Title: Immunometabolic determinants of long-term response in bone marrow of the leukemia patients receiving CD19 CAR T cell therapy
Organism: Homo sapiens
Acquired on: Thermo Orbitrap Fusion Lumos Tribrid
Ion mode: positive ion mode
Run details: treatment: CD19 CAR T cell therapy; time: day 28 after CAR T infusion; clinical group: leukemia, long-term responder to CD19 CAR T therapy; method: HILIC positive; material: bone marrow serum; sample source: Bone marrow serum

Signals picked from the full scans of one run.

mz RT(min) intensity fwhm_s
114.0809 4.22 2.5e5 16
138.0491 4.22 1.1e6 4
116.0702 4.23 9.4e5 24
336.3110 4.23 1.6e5 45
609.3986 4.26 3.5e5 18
112.7689 4.26 1.8e5 18
228.1222 4.27 6.2e5 17
113.8990 4.27 3.1e5 20
86.0712 4.27 3.0e5 21
130.0861 4.27 1.8e5 10
399.1620 4.27 1.7e5 8
142.1225 4.27 1.6e5 3
178.2889 4.28 8.6e5 3
289.0470 4.28 5.4e5 19
327.0504 4.29 4.5e5 18
102.1277 4.30 1.9e6 3
235.9735 4.30 4.2e5 22
255.1451 4.30 2.0e5 15
104.9922 4.31 4.4e5 3
251.1082 4.31 3.1e5 12
249.1071 4.31 2.5e5 11
111.0553 4.33 1.1e6 22
137.0517 4.33 5.0e5 5
124.0757 4.33 1.8e5 36
129.0658 4.35 1.5e6 26
138.0427 4.37 8.1e5 9
371.1674 4.37 2.0e5 10
108.0556 4.38 7.0e5 20
202.1746 4.38 1.6e5 7
123.0917 4.38 1.6e5 3
97.0760 4.39 8.3e5 18
154.0724 4.39 2.2e5 7
272.1503 4.40 1.8e5 35
142.0862 4.41 1.2e6 27
154.0611 4.41 5.4e5 12
96.0443 4.41 2.4e5 13
136.0619 4.41 1.7e5 13
84.0808 4.41 1.6e5 41
130.0692 4.41 1.5e5 18
264.1429 4.41 3.8e5 35
186.9943 4.41 1.8e5 15
130.0863 4.41 1.8e5 45
137.0393 4.42 5.0e5 4
139.0500 4.42 2.9e5 10
273.0844 4.43 7.2e5 9
112.0756 4.43 4.2e5 51
491.2830 4.43 1.7e5 24
108.0556 4.44 1.1e6 6
286.1036 4.45 3.8e5 13
268.1040 4.45 3.2e5 10
159.0277 4.46 1.6e6 11
119.0352 4.46 1.6e5 13
306.0053 4.47 1.5e6 10
110.0349 4.47 3.2e5 7
138.0427 4.48 1.2e6 10
114.0913 4.49 1.0e6 6
137.0506 4.49 8.3e5 13
81.0447 4.49 8.3e5 103
301.0896 4.49 2.3e5 19
137.0558 4.49 1.9e5 6
214.9875 4.49 1.9e5 35
101.1073 4.50 4.9e5 27
227.2007 4.50 2.0e5 25
436.2694 4.50 1.6e5 19
130.1590 4.51 7.1e5 70
391.1672 4.51 1.9e5 31
250.1439 4.51 1.7e5 34
140.1070 4.51 1.6e5 14
209.1536 4.52 4.6e5 37
179.1179 4.52 2.8e5 67
177.0911 4.52 2.3e5 26
537.1912 4.52 1.8e5 32
379.1745 4.52 1.8e5 31
198.1488 4.52 1.6e5 35
81.0447 4.53 7.3e5 2
147.0553 4.54 3.5e5 32
109.0648 4.54 1.8e5 41
256.1757 4.54 1.6e5 14
101.0709 4.54 1.6e5 13
119.0855 4.55 1.9e5 27
146.0601 4.55 1.8e5 36
121.1012 4.55 1.7e5 37
81.0699 4.55 1.7e5 35
336.3262 4.56 2.6e5 34
338.3419 4.56 1.9e5 23
104.1069 4.57 6.4e5 22
165.1134 4.57 5.2e5 43
268.9985 4.57 2.8e5 9
212.1645 4.57 2.4e5 28
229.1993 4.57 2.1e5 34
158.9641 4.57 1.8e5 7
113.0458 4.58 4.9e5 45
112.0505 4.59 1.1e6 22
663.4537 4.59 5.0e5 34
116.1069 4.59 4.4e5 16
128.0706 4.59 2.7e5 39
680.4801 4.59 1.6e5 21
97.0760 4.60 8.8e5 11
211.9931 4.60 2.3e5 15
281.1393 4.60 1.7e5 32
283.0786 4.60 1.7e5 26
101.0597 4.60 1.7e5 31
199.1805 4.60 1.7e5 20
108.0556 4.61 1.9e6 9
295.1372 4.61 2.0e5 34
247.0884 4.61 1.8e5 50
286.0978 4.61 1.8e5 11
468.3894 4.61 1.8e5 27
162.0662 4.62 9.5e5 47
118.0651 4.62 5.0e5 30
352.3210 4.62 4.7e5 38
198.0622 4.62 2.4e5 13
271.0144 4.62 2.2e5 36
191.0815 4.62 2.1e5 17
132.9872 4.62 1.8e5 29
168.9825 4.62 1.6e5 25
125.0709 4.62 1.3e6 16
178.2877 4.62 6.5e5 3
122.0712 4.62 5.6e5 10
774.5638 4.62 4.1e5 14
296.1317 4.62 1.6e5 17
253.1046 4.63 5.3e5 43
95.0855 4.63 2.9e5 29
322.2953 4.63 2.7e5 35
267.1422 4.63 2.3e5 31
210.0091 4.63 2.2e5 17
776.5775 4.63 1.8e5 10
315.1340 4.64 2.4e5 9
287.1101 4.64 1.6e5 31
258.1086 4.65 5.2e5 17
261.1599 4.65 3.4e5 41
335.2793 4.65 3.1e5 48
250.0253 4.65 2.4e5 32
319.2843 4.65 2.4e5 48
107.0855 4.65 1.7e5 42
506.2744 4.65 1.7e5 25
254.0178 4.65 1.7e5 21
604.2698 4.65 1.6e5 15
97.0760 4.66 1.0e6 14
97.0396 4.66 8.0e5 19
460.2037 4.66 6.0e5 115
352.3059 4.66 3.2e5 55
664.4570 4.66 2.6e5 23
336.3109 4.66 2.2e5 38
446.1809 4.66 2.2e5 22
350.3265 4.66 1.9e5 16
550.3865 4.66 1.9e5 5
354.3366 4.66 1.7e5 40
214.1802 4.66 1.6e5 19
166.0611 4.66 1.6e5 38
253.0205 4.67 4.2e5 30
289.2569 4.67 3.4e5 36
310.2015 4.67 2.0e5 34
196.1260 4.67 1.7e5 33
406.0614 4.67 1.6e5 16
244.1908 4.68 6.9e5 39
178.2878 4.68 6.5e5 2
208.1696 4.68 4.8e5 27
729.5903 4.68 4.2e5 22
234.1490 4.68 1.9e5 40
227.1836 4.68 1.7e5 21
787.6050 4.68 1.5e5 5
163.0502 4.69 3.6e5 47
264.1761 4.69 3.5e5 43
118.0321 4.69 1.9e5 14
413.2170 4.69 1.6e5 10
139.1229 4.70 1.2e6 53
74.0600 4.70 8.4e5 44
205.1335 4.70 2.8e5 49
234.0433 4.70 2.3e5 13
398.3265 4.70 2.1e5 26
191.1431 4.70 1.9e5 22
270.2426 4.70 1.7e5 21
126.0913 4.70 1.6e5 33
125.0709 4.71 1.7e6 8
81.0447 4.71 1.1e6 8
102.1277 4.71 1.1e6 7
221.0922 4.71 4.6e5 46
264.1464 4.71 3.2e5 29
106.0399 4.71 3.2e5 29
294.2064 4.71 1.8e5 40
91.0542 4.72 4.0e5 47
221.1368 4.74 1.8e5 23
291.2532 4.75 4.6e5 48
172.1332 4.75 1.9e5 57
105.0699 4.75 1.7e5 22
732.6083 4.75 1.5e5 15
97.0396 4.76 8.7e5 8
578.2544 4.76 3.2e5 40
214.1437 4.76 1.7e5 14
152.0706 4.76 1.6e5 36
311.1855 4.77 1.8e5 39
163.1481 4.77 1.5e5 23
81.0447 4.78 1.1e6 4
126.1107 4.78 3.3e5 46
103.0542 4.78 2.7e5 22
292.1183 4.78 2.2e5 28
102.1277 4.78 1.5e6 11
308.2798 4.78 3.3e5 46
122.0812 4.78 1.6e5 32
